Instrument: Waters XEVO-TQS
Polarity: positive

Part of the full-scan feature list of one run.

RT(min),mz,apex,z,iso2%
2.59,415.350,1.2e7,-,-
2.61,402.483,1.2e7,-,-
2.61,261.008,1.2e7,-,-
2.61,180.983,1.2e7,-,-
2.63,415.286,1.3e7,-,-
2.63,834.546,1.2e7,-,-
2.63,687.011,1.2e7,-,-
2.63,180.791,1.1e7,-,-
2.65,760.619,1.5e7,-,-
2.65,387.760,1.4e7,-,-
2.65,240.586,1.2e7,-,-
2.65,348.711,1.1e7,-,-
2.65,268.946,1.1e7,-,-
2.66,760.875,1.4e7,-,-
2.66,371.308,1.2e7,-,-
2.66,488.005,1.1e7,-,-
2.66,686.691,1.0e7,-,-
2.68,326.305,1.5e7,-,-
2.68,144.811,1.2e7,-,-
2.70,371.052,1.3e7,-,-
2.70,402.163,1.2e7,-,-
2.70,541.902,1.2e7,-,-
2.70,393.201,1.1e7,-,-
2.70,488.069,1.1e7,-,-
2.70,488.389,1.1e7,-,-
2.72,760.939,1.5e7,-,-
2.72,326.561,1.2e7,-,-
2.72,370.988,1.1e7,-,-
2.73,349.351,1.5e7,-,-
2.73,761.067,1.4e7,-,-
2.73,402.099,1.3e7,-,-
2.73,180.855,1.1e7,-,-
2.75,516.746,1.3e7,-,-
2.75,144.747,1.0e7,-,-
2.79,348.647,1.1e7,-,-
2.80,686.819,1.3e7,-,-
2.82,415.030,1.4e7,-,-
2.82,611.545,1.2e7,-,-
2.84,611.929,1.6e7,-,-
2.84,535.693,1.4e7,-,-
2.86,609.433,1.5e7,-,-
2.86,535.885,1.4e7,-,-
2.86,687.139,1.1e7,-,-
2.88,611.609,1.4e7,-,-
2.88,611.417,1.4e7,-,-
2.88,535.629,1.4e7,-,-
2.88,305.692,1.2e7,-,-
2.89,611.225,1.4e7,-,-
2.91,610.585,1.6e7,-,-
2.91,536.013,1.5e7,-,-
2.91,611.801,1.5e7,-,-
2.91,612.121,1.4e7,-,-
2.93,611.737,1.5e7,-,-
2.93,611.673,1.4e7,-,-
2.93,612.185,1.4e7,-,-
2.93,535.821,1.4e7,-,-
2.93,686.755,1.2e7,-,-
2.95,611.353,1.5e7,-,-
2.95,611.289,1.5e7,-,-
2.95,536.269,1.4e7,-,-
2.95,536.077,1.3e7,-,-
2.95,535.565,1.2e7,-,-
2.96,611.993,1.4e7,-,-
2.96,686.691,1.2e7,-,-
2.98,535.757,1.3e7,-,-
3.00,611.481,1.4e7,-,-
3.02,612.057,1.5e7,-,-
3.02,611.865,1.4e7,-,-
3.02,612.313,1.0e7,-,-
3.03,612.249,1.4e7,-,-
3.03,536.141,1.3e7,-,-
3.03,181.303,1.1e7,-,-
3.03,179.382,1.1e7,-,-
3.09,326.113,1.2e7,-,-
3.09,570.643,1.1e7,-,-
3.10,535.949,1.4e7,-,-
3.10,799.087,1.2e7,-,-
3.12,570.707,1.2e7,-,-
3.12,326.498,1.2e7,-,-
3.12,144.747,1.1e7,-,-
3.12,305.692,1.0e7,-,-
3.14,570.067,1.3e7,-,-
3.14,402.035,1.1e7,-,-
3.16,683.362,1.2e7,-,-
3.16,799.279,1.2e7,-,-
3.16,799.791,1.0e7,-,-
3.18,349.415,1.2e7,-,-
3.21,799.919,1.1e7,-,-
3.21,834.162,1.1e7,-,-
3.21,799.663,1.0e7,-,-
3.25,760.811,9.9e6,-,-
3.30,393.073,1.0e7,-,-
3.32,833.906,1.4e7,-,-
3.32,268.562,1.2e7,-,-
3.32,402.419,1.2e7,-,-
3.32,356.969,1.2e7,-,-
3.32,305.692,1.0e7,-,-
3.33,145.195,1.4e7,-,-
3.33,362.794,1.3e7,-,-
3.33,181.303,1.1e7,-,-
3.35,799.855,1.1e7,-,-
3.35,393.009,1.1e7,-,-
3.35,760.683,9.5e6,-,-
3.37,610.777,1.2e7,-,-
3.39,542.542,1.0e7,-,-
3.40,799.407,1.1e7,-,-
3.44,542.414,1.3e7,-,-
3.44,239.754,1.2e7,-,-
3.44,326.369,1.1e7,-,-
3.44,326.433,1.1e7,-,-
3.44,831.410,1.1e7,-,-
3.46,460.480,1.3e7,-,-
3.46,610.969,1.2e7,-,-
3.46,326.498,1.1e7,-,-
3.46,611.033,1.1e7,-,-
3.46,541.966,1.1e7,-,-
3.48,356.585,1.1e7,-,-
3.49,834.226,9.8e6,-,-
3.51,415.094,1.1e7,-,-
3.51,268.626,1.0e7,-,-
3.51,402.355,1.0e7,-,-
3.53,760.875,1.0e7,-,-
3.55,129.189,1.1e7,-,-
3.55,799.535,1.0e7,-,-
3.56,415.158,1.2e7,-,-
3.58,570.067,9.8e6,-,-
3.60,542.350,1.4e7,-,-
3.60,144.619,1.4e7,-,-
3.67,128.741,1.2e7,-,-
3.69,516.746,1.0e7,-,-
3.74,128.933,1.6e7,-,-
3.74,799.407,1.1e7,-,-
3.74,760.683,1.1e7,-,-
3.76,760.619,1.1e7,-,-
3.77,541.966,1.1e7,-,-
3.77,799.855,1.1e7,-,-
3.79,356.585,1.4e7,-,-
3.79,799.663,1.1e7,-,-
3.81,145.003,1.6e7,-,-
3.81,402.099,1.3e7,-,-
3.81,144.555,1.2e7,-,-
3.81,305.692,1.2e7,-,-
3.81,402.163,1.1e7,-,-
3.81,358.313,1.1e7,-,-
3.83,609.497,1.1e7,-,-
3.85,128.869,1.4e7,-,-
3.85,760.491,1.2e7,-,-
3.85,487.877,1.2e7,-,-
3.86,140.265,1.6e7,-,-
3.86,362.794,1.3e7,-,-
3.86,348.711,1.0e7,-,-
3.86,760.811,1.0e7,-,-
3.88,356.841,1.6e7,-,-
3.88,144.747,1.6e7,-,-
3.88,460.415,1.2e7,-,-
3.90,128.997,1.6e7,-,-
3.90,128.805,1.5e7,-,-
3.90,129.061,1.4e7,-,-
3.90,129.125,1.3e7,-,-
3.90,349.351,1.1e7,-,-
3.90,128.677,1.1e7,-,-
3.90,402.035,1.0e7,-,-
3.92,799.727,1.2e7,-,-
3.92,570.259,1.2e7,-,-
3.92,161.969,1.2e7,-,-
3.93,393.073,1.1e7,-,-
3.93,760.683,1.0e7,-,-
3.95,609.561,1.1e7,-,-
3.95,570.131,1.0e7,-,-
3.97,798.447,1.1e7,-,-
3.97,250.893,1.1e7,-,-
3.99,139.561,1.4e7,-,-
4.00,144.683,1.5e7,-,-
4.00,357.097,1.3e7,-,-
4.00,180.535,1.1e7,-,-
4.02,487.877,1.2e7,-,-
4.02,356.521,1.2e7,-,-
4.02,392.945,9.9e6,-,-
4.07,359.146,1.0e7,-,-
4.09,542.542,1.1e7,-,-
4.09,348.775,1.1e7,-,-
4.13,833.202,1.4e7,-,-
4.13,326.241,9.9e6,-,-
4.16,799.855,1.1e7,-,-
4.16,799.599,1.0e7,-,-
4.16,686.691,1.0e7,-,-
4.16,831.410,9.4e6,-,-
4.18,799.791,1.2e7,-,-
4.18,760.875,1.1e7,-,-
4.18,834.226,9.8e6,-,-
4.18,800.047,8.9e6,-,-
4.20,401.971,1.1e7,-,-
4.20,834.162,1.1e7,-,-
4.20,834.098,1.1e7,-,-
4.22,402.227,1.2e7,-,-
4.23,542.478,1.2e7,-,-
4.23,570.195,1.2e7,-,-
4.23,401.907,1.1e7,-,-
4.23,760.683,1.1e7,-,-
4.25,402.291,1.3e7,-,-
